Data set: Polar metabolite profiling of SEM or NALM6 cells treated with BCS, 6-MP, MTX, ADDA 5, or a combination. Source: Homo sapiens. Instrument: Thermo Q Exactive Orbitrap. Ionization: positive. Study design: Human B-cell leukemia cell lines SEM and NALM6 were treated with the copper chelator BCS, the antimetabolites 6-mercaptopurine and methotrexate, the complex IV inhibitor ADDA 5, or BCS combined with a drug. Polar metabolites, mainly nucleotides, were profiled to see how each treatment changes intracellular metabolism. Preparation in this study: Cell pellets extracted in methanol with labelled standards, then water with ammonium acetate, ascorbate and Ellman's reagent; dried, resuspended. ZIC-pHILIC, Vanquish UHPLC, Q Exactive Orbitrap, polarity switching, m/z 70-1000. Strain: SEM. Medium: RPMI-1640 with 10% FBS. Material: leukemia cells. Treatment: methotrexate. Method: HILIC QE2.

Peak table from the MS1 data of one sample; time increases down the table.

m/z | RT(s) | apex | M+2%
107.060 | 7 | 1.5e6 | -
114.102 | 7 | 4.0e5 | -
144.113 | 7 | 3.3e5 | -
99.068 | 8 | 5.7e5 | -
150.085 | 8 | 3.3e5 | -
338.341 | 15 | 3.3e5 | -
128.953 | 16 | 3.3e5 | -
229.199 | 19 | 1.4e5 | -
118.086 | 21 | 1.5e6 | -
100.112 | 21 | 2.8e5 | -
144.175 | 24 | 2.0e5 | -
164.143 | 24 | 1.7e5 | -
172.133 | 24 | 1.5e5 | -
97.076 | 25 | 1.0e6 | -
124.050 | 25 | 1.0e6 | -
102.066 | 25 | 3.2e5 | -
195.135 | 25 | 2.8e5 | -
73.076 | 25 | 2.7e5 | -
119.082 | 25 | 2.6e5 | -
161.096 | 25 | 2.0e5 | -
99.079 | 28 | 1.4e6 | -
124.081 | 28 | 6.5e5 | -
121.063 | 28 | 4.6e5 | -
148.087 | 28 | 3.7e5 | -
124.124 | 28 | 3.5e5 | -
176.106 | 28 | 3.0e5 | -
98.067 | 28 | 1.4e5 | -
124.070 | 28 | 1.4e5 | -
82.052 | 30 | 1.2e6 | -
98.047 | 30 | 1.2e6 | -
72.068 | 30 | 9.9e5 | -
99.068 | 30 | 4.9e5 | -
149.095 | 30 | 4.4e5 | -
97.063 | 30 | 4.1e5 | -
111.079 | 30 | 3.7e5 | -
98.074 | 30 | 3.4e5 | -
108.068 | 30 | 2.9e5 | -
174.089 | 30 | 1.5e5 | -
124.082 | 31 | 1.7e6 | -
96.056 | 31 | 5.0e5 | -
96.068 | 31 | 4.9e5 | -
162.090 | 31 | 1.7e5 | -
94.052 | 31 | 1.5e5 | -
97.076 | 33 | 1.3e6 | -
107.060 | 33 | 1.2e6 | -
115.050 | 33 | 7.6e5 | -
101.034 | 33 | 6.4e5 | -
95.060 | 33 | 5.3e5 | -
100.039 | 33 | 2.5e5 | -
722.507 | 33 | 1.4e5 | -
142.097 | 34 | 1.7e6 | -
87.092 | 34 | 1.4e6 | -
124.051 | 34 | 8.6e5 | -
100.087 | 34 | 4.7e5 | -
108.056 | 34 | 4.3e5 | -
154.990 | 34 | 2.2e5 | -
224.114 | 36 | 2.0e5 | -
211.119 | 36 | 1.6e5 | -
234.134 | 36 | 1.4e5 | -
147.066 | 36 | 1.4e5 | -
136.087 | 37 | 1.5e6 | -
208.119 | 37 | 7.0e5 | -
204.124 | 37 | 6.4e5 | -
176.093 | 37 | 5.8e5 | -
231.135 | 37 | 5.3e5 | -
188.093 | 37 | 4.5e5 | -
206.140 | 37 | 4.4e5 | -
180.124 | 37 | 3.7e5 | -
233.150 | 37 | 3.7e5 | -
229.119 | 37 | 3.6e5 | -
114.102 | 37 | 3.5e5 | -
152.118 | 37 | 3.5e5 | -
152.101 | 37 | 2.4e5 | -
247.130 | 37 | 2.4e5 | -
245.150 | 37 | 2.3e5 | -
150.066 | 37 | 2.3e5 | -
205.119 | 37 | 2.0e5 | -
270.146 | 37 | 1.7e5 | -
259.130 | 37 | 1.7e5 | -
261.145 | 37 | 1.7e5 | -
235.166 | 37 | 1.5e5 | -
272.161 | 37 | 1.5e5 | -
290.172 | 37 | 1.4e5 | -
288.156 | 37 | 1.4e5 | -
198.135 | 37 | 1.4e5 | -
274.140 | 37 | 1.3e5 | -
120.044 | 39 | 5.9e5 | -
123.067 | 39 | 3.1e5 | -
154.134 | 39 | 1.6e5 | -
191.112 | 39 | 1.4e5 | -
124.094 | 40 | 4.7e5 | -
124.077 | 40 | 3.5e5 | -
86.073 | 40 | 2.6e5 | -
109.063 | 40 | 1.9e5 | -
82.065 | 40 | 1.4e5 | -
133.063 | 40 | 1.3e5 | -
86.079 | 42 | 1.6e6 | -
107.060 | 42 | 1.6e6 | -
76.039 | 42 | 1.6e6 | -
139.098 | 42 | 1.6e6 | -
115.050 | 42 | 1.5e6 | -
113.071 | 42 | 1.5e6 | -
119.081 | 42 | 1.4e6 | -
115.086 | 42 | 1.2e6 | -
82.052 | 42 | 1.2e6 | -
87.055 | 42 | 1.1e6 | -
100.087 | 42 | 1.1e6 | -
74.060 | 42 | 1.1e6 | -
95.060 | 42 | 7.8e5 | -
167.129 | 42 | 7.3e5 | -
99.092 | 42 | 7.2e5 | -
158.092 | 42 | 6.9e5 | -
130.097 | 42 | 6.4e5 | -
117.066 | 42 | 6.1e5 | -
119.085 | 42 | 5.7e5 | -
75.055 | 42 | 5.5e5 | -
97.063 | 42 | 5.3e5 | -
99.068 | 42 | 5.2e5 | -
116.082 | 42 | 4.4e5 | -
152.016 | 42 | 4.2e5 | -
73.076 | 42 | 3.8e5 | -
90.055 | 42 | 3.7e5 | -
150.085 | 42 | 3.6e5 | -
138.085 | 42 | 3.4e5 | -
89.071 | 42 | 3.4e5 | -
100.039 | 42 | 3.3e5 | -
100.050 | 42 | 3.1e5 | -
199.119 | 42 | 2.8e5 | -
124.100 | 42 | 2.8e5 | -
169.145 | 42 | 2.6e5 | -
256.263 | 42 | 2.4e5 | -
218.140 | 42 | 2.3e5 | -
124.071 | 42 | 2.3e5 | -
130.061 | 42 | 2.1e5 | -
108.044 | 42 | 1.9e5 | -
171.088 | 42 | 1.7e5 | -
207.135 | 42 | 1.4e5 | -
251.125 | 42 | 1.3e5 | -
172.133 | 45 | 2.3e5 | -
135.079 | 46 | 2.5e5 | -
162.102 | 49 | 1.4e5 | -
120.065 | 51 | 6.6e5 | -
100.112 | 51 | 5.4e5 | -
74.096 | 51 | 5.2e5 | -
102.055 | 51 | 4.1e5 | -
104.071 | 51 | 2.6e5 | -
174.090 | 51 | 1.8e5 | -
91.050 | 51 | 1.4e5 | -
115.123 | 51 | 1.4e5 | -
219.135 | 52 | 4.5e5 | -
155.129 | 52 | 3.7e5 | -
195.123 | 52 | 2.8e5 | -
121.076 | 52 | 1.8e5 | -
191.112 | 52 | 1.4e5 | -
192.124 | 54 | 1.6e6 | -
86.079 | 54 | 1.3e6 | -
100.087 | 54 | 9.5e5 | -
169.108 | 54 | 8.3e5 | -
109.076 | 54 | 7.9e5 | -
194.140 | 54 | 7.8e5 | -
108.055 | 54 | 4.7e5 | -
114.102 | 54 | 4.5e5 | -
721.504 | 54 | 3.9e5 | -
222.135 | 54 | 3.6e5 | -
210.135 | 54 | 3.6e5 | -
217.119 | 54 | 3.2e5 | -
249.145 | 54 | 3.1e5 | -
156.113 | 54 | 3.1e5 | -
185.103 | 54 | 2.7e5 | -
191.092 | 54 | 2.5e5 | -
399.249 | 54 | 2.4e5 | -
182.103 | 54 | 2.1e5 | -
224.150 | 54 | 2.1e5 | -
191.129 | 54 | 2.1e5 | -
86.073 | 54 | 2.0e5 | -
222.098 | 54 | 2.0e5 | -
167.112 | 54 | 1.9e5 | -
680.478 | 54 | 1.9e5 | -
212.114 | 54 | 1.7e5 | -
100.059 | 54 | 1.7e5 | -
233.114 | 54 | 1.7e5 | -
205.108 | 54 | 1.6e5 | -
95.024 | 54 | 1.6e5 | -
181.145 | 54 | 1.4e5 | -
140.101 | 54 | 1.4e5 | -
135.080 | 54 | 1.4e5 | -
112.050 | 55 | 1.6e6 | -
124.082 | 55 | 1.5e6 | -
98.047 | 55 | 7.5e5 | -
420.331 | 55 | 7.1e5 | -
72.068 | 55 | 7.0e5 | -
96.056 | 55 | 6.2e5 | -
99.068 | 55 | 6.0e5 | -
96.068 | 55 | 5.1e5 | -
237.196 | 55 | 4.2e5 | -
460.203 | 55 | 3.8e5 | -
663.452 | 55 | 3.4e5 | -
338.341 | 55 | 2.8e5 | -
377.165 | 55 | 2.2e5 | -
352.320 | 55 | 1.7e5 | -
154.080 | 55 | 1.6e5 | -
328.108 | 55 | 1.5e5 | -
336.325 | 55 | 1.5e5 | -
180.175 | 55 | 1.4e5 | -
98.097 | 55 | 1.3e5 | -
94.052 | 55 | 1.3e5 | -
506.256 | 55 | 1.3e5 | -
99.079 | 57 | 1.5e6 | -
100.039 | 57 | 3.1e5 | -
76.039 | 58 | 1.6e6 | -
115.050 | 58 | 1.6e6 | -
87.055 | 58 | 1.3e6 | -
115.086 | 58 | 1.1e6 | -
99.092 | 58 | 7.9e5 | -
84.044 | 58 | 4.1e5 | -
124.096 | 58 | 3.8e5 | -
105.045 | 58 | 2.6e5 | -
128.953 | 60 | 2.7e5 | -
147.092 | 60 | 2.3e5 | -
124.097 | 63 | 2.4e5 | -
101.066 | 63 | 1.4e5 | -
124.123 | 66 | 4.9e5 | -
290.240 | 67 | 1.3e5 | -
163.133 | 69 | 1.4e5 | -
151.087 | 69 | 1.3e5 | -
197.103 | 70 | 1.1e6 | -
203.112 | 70 | 2.5e5 | -
137.071 | 70 | 2.2e5 | -
174.090 | 70 | 2.0e5 | -
197.122 | 70 | 1.8e5 | -
91.050 | 70 | 1.3e5 | -
120.065 | 72 | 5.2e5 | -
74.096 | 72 | 5.0e5 | -
100.112 | 72 | 4.6e5 | -
244.190 | 72 | 4.2e5 | -
99.068 | 72 | 4.1e5 | -
113.107 | 72 | 3.7e5 | -
133.061 | 72 | 1.8e5 | -
102.128 | 72 | 1.6e5 | -
172.133 | 72 | 1.3e5 | -
135.055 | 73 | 1.4e5 | -
124.050 | 75 | 1.2e6 | -
124.093 | 75 | 1.1e6 | -
142.061 | 75 | 5.6e5 | -
111.055 | 75 | 4.9e5 | -
721.505 | 75 | 4.0e5 | -
460.202 | 75 | 3.4e5 | -
461.357 | 75 | 2.9e5 | -
70.065 | 75 | 2.2e5 | -
180.088 | 75 | 2.1e5 | -
154.117 | 75 | 2.0e5 | -
223.119 | 75 | 1.6e5 | -
232.119 | 75 | 1.5e5 | -
358.367 | 75 | 1.5e5 | -
245.114 | 75 | 1.4e5 | -
259.130 | 75 | 1.4e5 | -
160.108 | 75 | 1.3e5 | -
113.071 | 76 | 1.5e6 | -
119.081 | 76 | 1.3e6 | -
117.066 | 76 | 8.0e5 | -
109.076 | 76 | 7.7e5 | -
130.097 | 76 | 7.0e5 | -
102.074 | 76 | 5.5e5 | -
75.055 | 76 | 4.7e5 | -
157.108 | 76 | 2.2e5 | -
171.124 | 76 | 2.1e5 | -
146.092 | 76 | 2.1e5 | -
238.129 | 76 | 2.0e5 | -
211.119 | 76 | 1.9e5 | -
226.129 | 76 | 1.7e5 | -
233.114 | 76 | 1.6e5 | -
139.106 | 76 | 1.4e5 | -
265.140 | 76 | 1.4e5 | -
98.060 | 76 | 1.4e5 | -
104.070 | 78 | 2.8e5 | -
222.098 | 78 | 2.1e5 | -
187.098 | 78 | 1.4e5 | -
98.047 | 79 | 6.9e5 | -
135.079 | 79 | 2.9e5 | -
133.062 | 79 | 1.4e5 | -
193.128 | 79 | 1.3e5 | -
234.098 | 79 | 1.3e5 | -
99.079 | 81 | 1.5e6 | -
127.106 | 81 | 3.3e5 | -
235.130 | 81 | 1.9e5 | -
181.990 | 81 | 1.4e5 | -
147.066 | 81 | 1.4e5 | -
198.107 | 81 | 1.3e5 | -
196.156 | 81 | 1.3e5 | -
155.093 | 82 | 1.0e6 | -
141.077 | 82 | 5.7e5 | -
100.050 | 82 | 4.3e5 | -
213.098 | 82 | 2.4e5 | -
236.114 | 82 | 2.4e5 | -
181.072 | 82 | 2.2e5 | -
103.050 | 82 | 1.7e5 | -
193.072 | 82 | 1.5e5 | -
157.072 | 82 | 1.5e5 | -
140.101 | 82 | 1.4e5 | -
198.098 | 82 | 1.3e5 | -
151.086 | 82 | 1.3e5 | -
202.109 | 84 | 1.6e6 | -
124.082 | 84 | 1.6e6 | -
86.084 | 84 | 6.7e5 | -
73.076 | 84 | 5.9e5 | -
102.066 | 84 | 5.5e5 | -
86.060 | 84 | 3.7e5 | -
89.071 | 84 | 3.7e5 | -
129.066 | 84 | 3.6e5 | -
102.055 | 84 | 3.3e5 | -
145.097 | 84 | 2.8e5 | -
164.101 | 84 | 2.7e5 | -
179.112 | 84 | 2.5e5 | -
139.086 | 84 | 2.2e5 | -
209.103 | 84 | 2.0e5 | -
210.098 | 84 | 2.0e5 | -
101.107 | 84 | 2.0e5 | -
171.088 | 84 | 2.0e5 | -
110.060 | 84 | 1.9e5 | -
160.071 | 84 | 1.9e5 | -
186.087 | 84 | 1.8e5 | -
205.108 | 84 | 1.8e5 | -
180.077 | 84 | 1.7e5 | -
216.124 | 84 | 1.7e5 | -
184.108 | 84 | 1.6e5 | -
208.155 | 84 | 1.6e5 | -
154.134 | 84 | 1.5e5 | -
263.125 | 84 | 1.4e5 | -
199.082 | 84 | 1.4e5 | -
225.098 | 84 | 1.3e5 | -
118.061 | 84 | 1.3e5 | -
200.103 | 84 | 1.3e5 | -
125.093 | 86 | 3.1e5 | -
200.093 | 86 | 2.4e5 | -
174.090 | 86 | 2.0e5 | -
137.090 | 86 | 1.6e5 | -
147.079 | 86 | 1.5e5 | -
273.032 | 86 | 1.3e5 | -
178.122 | 87 | 1.1e6 | -
182.190 | 87 | 2.2e5 | -
85.073 | 87 | 2.1e5 | -
121.076 | 87 | 1.5e5 | -
153.066 | 87 | 1.4e5 | -
115.050 | 89 | 1.6e6 | -
76.039 | 89 | 1.5e6 | -
87.055 | 89 | 1.2e6 | -
100.087 | 89 | 1.1e6 | -
115.086 | 89 | 1.1e6 | -
99.092 | 89 | 7.5e5 | -
168.096 | 89 | 4.8e5 | -
90.055 | 89 | 4.2e5 | -
124.123 | 89 | 4.1e5 | -
218.103 | 89 | 2.1e5 | -
377.165 | 89 | 2.1e5 | -
207.124 | 89 | 1.9e5 | -
204.088 | 89 | 1.7e5 | -
180.113 | 89 | 1.5e5 | -
126.074 | 89 | 1.5e5 | -
152.093 | 89 | 1.3e5 | -
161.082 | 90 | 1.7e6 | -
192.124 | 90 | 1.1e6 | -
231.135 | 90 | 3.9e5 | -
124.100 | 90 | 2.0e5 | -
167.100 | 90 | 1.4e5 | -
203.104 | 90 | 1.3e5 | -
143.093 | 90 | 1.3e5 | -
86.084 | 92 | 5.8e5 | -
154.990 | 92 | 3.5e5 | -
207.135 | 92 | 1.7e5 | -
251.161 | 92 | 1.4e5 | -
135.080 | 92 | 1.4e5 | -
233.150 | 96 | 3.1e5 | -
172.108 | 96 | 2.5e5 | -
169.072 | 96 | 2.2e5 | -
151.061 | 96 | 1.6e5 | -
112.070 | 96 | 1.5e5 | -
114.074 | 96 | 1.4e5 | -
235.166 | 96 | 1.3e5 | -
72.068 | 98 | 7.9e5 | -
99.068 | 98 | 6.1e5 | -
140.077 | 98 | 1.8e5 | -
99.079 | 99 | 1.6e6 | -
112.063 | 101 | 1.5e5 | -
104.071 | 102 | 1.9e5 | -
625.518 | 104 | 2.6e5 | -
124.051 | 105 | 9.0e5 | -
113.107 | 105 | 2.9e5 | -
127.098 | 105 | 1.7e5 | -
135.080 | 105 | 1.6e5 | -
89.071 | 107 | 3.6e5 | -
71.060 | 107 | 2.4e5 | -
112.050 | 108 | 1.6e6 | -
902.392 | 108 | 1.6e6 | -
627.533 | 108 | 1.6e6 | 13
76.039 | 108 | 1.5e6 | -
115.050 | 108 | 1.5e6 | -
82.052 | 108 | 1.5e6 | -
119.081 | 108 | 1.3e6 | -
100.087 | 108 | 1.2e6 | -
87.055 | 108 | 1.1e6 | -
